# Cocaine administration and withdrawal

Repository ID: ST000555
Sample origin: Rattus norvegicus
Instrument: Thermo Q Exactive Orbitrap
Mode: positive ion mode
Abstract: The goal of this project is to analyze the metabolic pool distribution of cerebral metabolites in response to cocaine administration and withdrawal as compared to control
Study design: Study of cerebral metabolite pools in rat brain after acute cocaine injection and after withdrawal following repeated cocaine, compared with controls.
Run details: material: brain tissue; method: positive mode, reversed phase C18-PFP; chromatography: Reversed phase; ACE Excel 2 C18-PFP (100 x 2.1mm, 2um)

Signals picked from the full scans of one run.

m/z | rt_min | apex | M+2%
835.1 | 2.87 | 6.0e4 | -
770.7 | 2.87 | 5.2e4 | -
484.7 | 2.87 | 5.1e4 | -
615.2 | 2.87 | 5.0e4 | -
271.1 | 2.87 | 4.8e4 | -
507.4 | 2.87 | 4.6e4 | -
775.0 | 2.87 | 4.5e4 | -
476.1 | 2.87 | 3.9e4 | -
772.8 | 2.87 | 2.8e4 | -
829.6 | 2.87 | 9.0e4 | -
675.2 | 2.87 | 8.1e4 | -
806.2 | 2.87 | 4.2e4 | -
914.1 | 2.87 | 4.1e4 | -
538.3 | 2.87 | 3.5e4 | -
658.5 | 2.87 | 3.5e4 | -
632.8 | 2.87 | 3.5e4 | -
620.6 | 2.87 | 2.6e4 | -
760.4 | 2.88 | 7.7e4 | -
788.8 | 2.88 | 7.0e4 | -
888.2 | 2.88 | 6.5e4 | -
651.5 | 2.88 | 6.0e4 | -
546.8 | 2.88 | 5.6e4 | -
981.4 | 2.88 | 3.9e4 | -
518.9 | 2.88 | 3.0e4 | -
627.5 | 2.88 | 2.6e4 | -
624.0 | 2.89 | 1.2e5 | -
605.7 | 2.89 | 9.8e4 | -
646.4 | 2.89 | 7.7e4 | -
807.1 | 2.89 | 7.7e4 | -
860.2 | 2.89 | 6.7e4 | -
633.7 | 2.89 | 5.3e4 | -
519.2 | 2.89 | 5.0e4 | -
456.8 | 2.89 | 4.9e4 | -
607.7 | 2.89 | 4.4e4 | -
598.3 | 2.89 | 4.4e4 | -
784.5 | 2.89 | 4.1e4 | -
728.6 | 2.89 | 3.7e4 | -
608.6 | 2.89 | 3.4e4 | -
845.4 | 2.89 | 3.0e4 | -
601.9 | 2.89 | 2.9e4 | -
